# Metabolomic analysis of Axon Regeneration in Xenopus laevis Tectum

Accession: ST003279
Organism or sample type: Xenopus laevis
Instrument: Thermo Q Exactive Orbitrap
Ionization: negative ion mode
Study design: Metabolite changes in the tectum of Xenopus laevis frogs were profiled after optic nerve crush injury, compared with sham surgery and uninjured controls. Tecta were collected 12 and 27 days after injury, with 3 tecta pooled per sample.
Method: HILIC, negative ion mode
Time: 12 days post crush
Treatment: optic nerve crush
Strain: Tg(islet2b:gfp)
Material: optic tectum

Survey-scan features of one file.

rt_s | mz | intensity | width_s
73 | 241.758 | 8.6e3 | 8
73 | 243.755 | 7.0e3 | 15
74 | 164.835 | 9.4e4 | 3
75 | 80.974 | 6.9e4 | 3
75 | 214.874 | 9.2e3 | 8
75 | 286.073 | 7.4e3 | 13
75 | 132.864 | 7.0e3 | 8
75 | 194.924 | 5.8e3 | 17
76 | 246.805 | 3.5e4 | 7
76 | 267.748 | 5.2e3 | 9
77 | 178.977 | 2.0e4 | 4
77 | 148.952 | 5.5e3 | 9
78 | 245.895 | 9.9e4 | 4
78 | 239.903 | 9.2e4 | 4
78 | 186.001 | 8.1e4 | 4
78 | 138.859 | 7.5e4 | 9
78 | 207.918 | 7.4e4 | 4
78 | 180.899 | 7.2e4 | 6
78 | 197.889 | 6.9e4 | 4
78 | 68.994 | 6.9e4 | 16
78 | 215.880 | 6.1e4 | 4
78 | 224.908 | 5.8e4 | 4
78 | 159.878 | 5.6e4 | 4
78 | 129.975 | 5.5e4 | 5
78 | 146.965 | 5.4e4 | 4
78 | 141.867 | 5.1e4 | 4
78 | 188.861 | 4.8e4 | 4
78 | 128.958 | 4.7e4 | 3
78 | 137.008 | 4.6e4 | 3
78 | 244.807 | 4.4e4 | 7
78 | 168.886 | 4.1e4 | 4
78 | 328.128 | 4.0e4 | 14
78 | 265.877 | 3.8e4 | 4
78 | 240.902 | 3.8e4 | 4
78 | 161.875 | 3.8e4 | 4
78 | 227.794 | 3.3e4 | 7
78 | 226.824 | 3.3e4 | 10
78 | 213.916 | 3.2e4 | 4
78 | 190.858 | 3.1e4 | 4
78 | 242.899 | 3.1e4 | 4
78 | 300.097 | 2.9e4 | 6
78 | 292.897 | 2.9e4 | 6
78 | 188.894 | 2.9e4 | 4
78 | 143.864 | 2.8e4 | 4
78 | 195.905 | 2.7e4 | 4
78 | 123.901 | 2.4e4 | 6
78 | 314.112 | 2.3e4 | 4
78 | 237.886 | 2.3e4 | 4
78 | 249.849 | 2.3e4 | 4
78 | 105.959 | 2.2e4 | 9
78 | 305.963 | 2.2e4 | 4
78 | 122.893 | 2.1e4 | 4
78 | 213.883 | 2.0e4 | 4
78 | 119.946 | 1.9e4 | 4
78 | 138.005 | 1.9e4 | 9
78 | 307.961 | 1.8e4 | 4
78 | 277.131 | 1.8e4 | 4
78 | 142.896 | 1.7e4 | 15
78 | 215.877 | 1.6e4 | 4
78 | 249.099 | 1.6e4 | 4
78 | 298.943 | 1.6e4 | 4
78 | 263.115 | 1.4e4 | 4
78 | 248.802 | 1.4e4 | 7
78 | 247.892 | 1.4e4 | 4
78 | 210.884 | 1.4e4 | 7
78 | 159.886 | 1.4e4 | 4
78 | 197.963 | 1.4e4 | 5
78 | 242.896 | 1.3e4 | 4
78 | 326.830 | 1.3e4 | 5
78 | 257.819 | 1.2e4 | 7
78 | 170.883 | 1.2e4 | 4
78 | 166.832 | 1.2e4 | 4
78 | 192.928 | 1.1e4 | 5
78 | 196.946 | 1.1e4 | 6
78 | 125.899 | 1.1e4 | 12
78 | 236.081 | 1.1e4 | 4
78 | 206.921 | 1.0e4 | 9
78 | 159.994 | 1.0e4 | 4
78 | 267.874 | 9.8e3 | 12
78 | 153.899 | 9.7e3 | 5
78 | 144.894 | 9.4e3 | 9
78 | 218.881 | 9.4e3 | 4
78 | 173.084 | 8.8e3 | 5
78 | 275.906 | 8.7e3 | 6
78 | 163.928 | 8.7e3 | 7
78 | 175.981 | 8.4e3 | 4
78 | 124.890 | 8.0e3 | 4
78 | 191.862 | 8.0e3 | 7
78 | 408.179 | 7.7e3 | 8
78 | 229.791 | 7.0e3 | 7
78 | 191.931 | 7.0e3 | 8
78 | 353.849 | 7.0e3 | 9
78 | 220.834 | 6.8e3 | 16
78 | 124.983 | 6.4e3 | 9
78 | 184.902 | 6.2e3 | 8
78 | 226.909 | 6.1e3 | 6
78 | 145.861 | 6.1e3 | 12
78 | 161.884 | 6.0e3 | 5
78 | 149.912 | 5.8e3 | 4
78 | 121.943 | 5.7e3 | 10
78 | 217.874 | 5.7e3 | 8
78 | 343.820 | 5.6e3 | 5
78 | 231.810 | 5.4e3 | 5
78 | 108.934 | 5.2e3 | 4
78 | 103.919 | 5.2e3 | 7
78 | 127.896 | 5.2e3 | 5
78 | 192.855 | 5.0e3 | 7
78 | 115.003 | 5.0e3 | 7
78 | 209.919 | 4.9e3 | 13
79 | 107.993 | 9.7e4 | 4
79 | 82.971 | 4.3e4 | 5
79 | 93.007 | 2.0e4 | 3
79 | 102.956 | 7.5e3 | 5
80 | 178.977 | 2.6e4 | 3
81 | 193.815 | 7.0e4 | 9
81 | 251.846 | 1.3e4 | 9
82 | 222.830 | 1.0e5 | 10
82 | 80.974 | 5.3e4 | 6
82 | 159.869 | 3.9e4 | 4
83 | 178.880 | 4.1e4 | 7
83 | 113.988 | 2.9e4 | 6
83 | 92.006 | 1.3e4 | 5
84 | 139.001 | 5.9e4 | 10
84 | 212.979 | 5.7e4 | 13
84 | 162.982 | 3.1e4 | 10
84 | 186.001 | 2.3e4 | 4
88 | 144.991 | 1.2e4 | 14
89 | 136.861 | 5.0e4 | 7
89 | 227.794 | 3.0e4 | 5
89 | 190.928 | 1.9e4 | 3
90 | 80.974 | 6.2e4 | 4
90 | 123.901 | 2.0e4 | 5
90 | 312.731 | 1.3e4 | 5
90 | 234.761 | 8.2e3 | 6
90 | 314.729 | 8.1e3 | 5
90 | 310.734 | 7.9e3 | 6
90 | 316.727 | 5.3e3 | 6
91 | 134.865 | 9.1e4 | 12
93 | 193.815 | 9.3e4 | 3
93 | 212.979 | 9.3e4 | 9
93 | 191.855 | 4.4e4 | 4
93 | 68.994 | 4.3e4 | 6
93 | 222.830 | 3.9e4 | 4
93 | 224.827 | 3.7e4 | 4
93 | 196.811 | 3.6e4 | 4
93 | 185.865 | 2.8e4 | 4
93 | 257.819 | 2.2e4 | 4
93 | 200.805 | 2.2e4 | 4
93 | 220.814 | 2.0e4 | 4
93 | 255.822 | 1.9e4 | 4
93 | 224.803 | 1.9e4 | 4
93 | 218.817 | 1.8e4 | 5
93 | 138.005 | 1.7e4 | 5
93 | 158.846 | 1.6e4 | 3
93 | 212.884 | 1.5e4 | 4
93 | 209.833 | 1.2e4 | 4
93 | 226.824 | 1.2e4 | 5
93 | 146.965 | 8.5e3 | 5
93 | 143.864 | 8.4e3 | 7
93 | 129.975 | 7.9e3 | 4
93 | 161.875 | 7.8e3 | 8
93 | 259.816 | 6.9e3 | 7
93 | 224.983 | 6.8e3 | 8
93 | 172.083 | 5.2e3 | 14
93 | 202.802 | 5.0e3 | 4
94 | 160.842 | 5.9e4 | 3
94 | 82.971 | 3.8e4 | 3
95 | 144.991 | 2.3e4 | 7
95 | 208.987 | 5.3e3 | 12
96 | 178.977 | 7.9e4 | 9
96 | 148.952 | 1.3e4 | 9
98 | 107.993 | 8.1e4 | 4
98 | 190.928 | 7.3e4 | 4
98 | 82.971 | 6.0e4 | 15
98 | 170.870 | 2.5e4 | 6
98 | 180.972 | 2.4e4 | 4
98 | 128.959 | 2.4e4 | 4
98 | 180.899 | 2.4e4 | 7
98 | 129.975 | 1.4e4 | 4
98 | 197.889 | 1.3e4 | 5
98 | 248.961 | 1.3e4 | 4
98 | 230.766 | 9.2e3 | 7
98 | 102.956 | 8.9e3 | 6
98 | 82.953 | 8.3e3 | 6
98 | 189.931 | 8.3e3 | 5
98 | 146.938 | 7.9e3 | 7
98 | 258.916 | 6.8e3 | 6
98 | 316.948 | 6.8e3 | 4
98 | 146.965 | 6.2e3 | 6
98 | 196.947 | 5.9e3 | 7
98 | 255.771 | 5.7e3 | 5
98 | 336.859 | 5.5e3 | 7
99 | 216.877 | 6.9e4 | 6
99 | 157.871 | 6.8e4 | 4
99 | 164.835 | 6.7e4 | 3
99 | 241.899 | 5.2e4 | 6
99 | 157.870 | 4.2e4 | 4
99 | 227.794 | 2.6e4 | 5
99 | 244.807 | 2.2e4 | 5
99 | 105.959 | 1.9e4 | 14
